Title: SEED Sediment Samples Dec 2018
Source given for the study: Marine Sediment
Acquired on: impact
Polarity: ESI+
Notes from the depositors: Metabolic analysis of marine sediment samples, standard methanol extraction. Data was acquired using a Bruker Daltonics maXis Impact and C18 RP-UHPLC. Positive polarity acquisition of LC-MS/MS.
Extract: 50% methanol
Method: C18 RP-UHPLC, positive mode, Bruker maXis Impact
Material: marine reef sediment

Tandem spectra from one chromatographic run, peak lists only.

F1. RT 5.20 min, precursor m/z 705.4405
#mz	Abundance
321.2418	5
644.0089	26
645.0038	6
703.4186	16
705.4398	100

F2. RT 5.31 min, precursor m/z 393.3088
#mz	Abundance
81.0704	8
95.0854	4
109.0663	4
109.1015	5
147.1156	6
149.0231	5
149.1334	5
196.1717	5
231.2109	6
249.2217	7
266.2469	100
267.2511	26
280.2264	9
357.2890	7
375.2987	62
376.3001	15
393.3105	87

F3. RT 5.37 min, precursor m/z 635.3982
#mz	Abundance
157.1188	4
466.0504	4
635.3986	100

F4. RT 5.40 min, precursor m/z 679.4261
#mz	Abundance
157.1206	5
679.4263	100

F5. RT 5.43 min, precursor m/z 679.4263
#mz	Abundance
114.0904	5
409.1603	16
679.4213	100

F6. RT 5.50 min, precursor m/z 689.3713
#mz	Abundance
89.0568	5
635.3685	5
686.3751	6
687.4320	8
689.3677	100

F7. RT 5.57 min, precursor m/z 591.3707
#mz	Abundance
462.9717	5
533.1359	9
588.3452	11
589.3538	100
591.3719	85

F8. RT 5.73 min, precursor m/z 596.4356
#mz	Abundance
279.2296	7
305.2486	15
323.2588	100
324.2601	18

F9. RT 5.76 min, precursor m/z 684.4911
#mz	Abundance
305.2554	7
323.2592	100
324.2612	16
631.4484	5

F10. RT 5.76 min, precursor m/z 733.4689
#mz	Abundance
323.2614	4
324.2653	2
730.4390	2
731.3532	1
733.4716	100

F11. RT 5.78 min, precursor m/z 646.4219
#mz	Abundance
85.1012	3
321.2468	4
323.2586	48
324.2598	4
643.4053	19
644.4050	13
646.4206	100

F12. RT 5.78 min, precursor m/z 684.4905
#mz	Abundance
177.1124	5
305.2518	11
323.2570	100
324.2646	28
325.2682	5
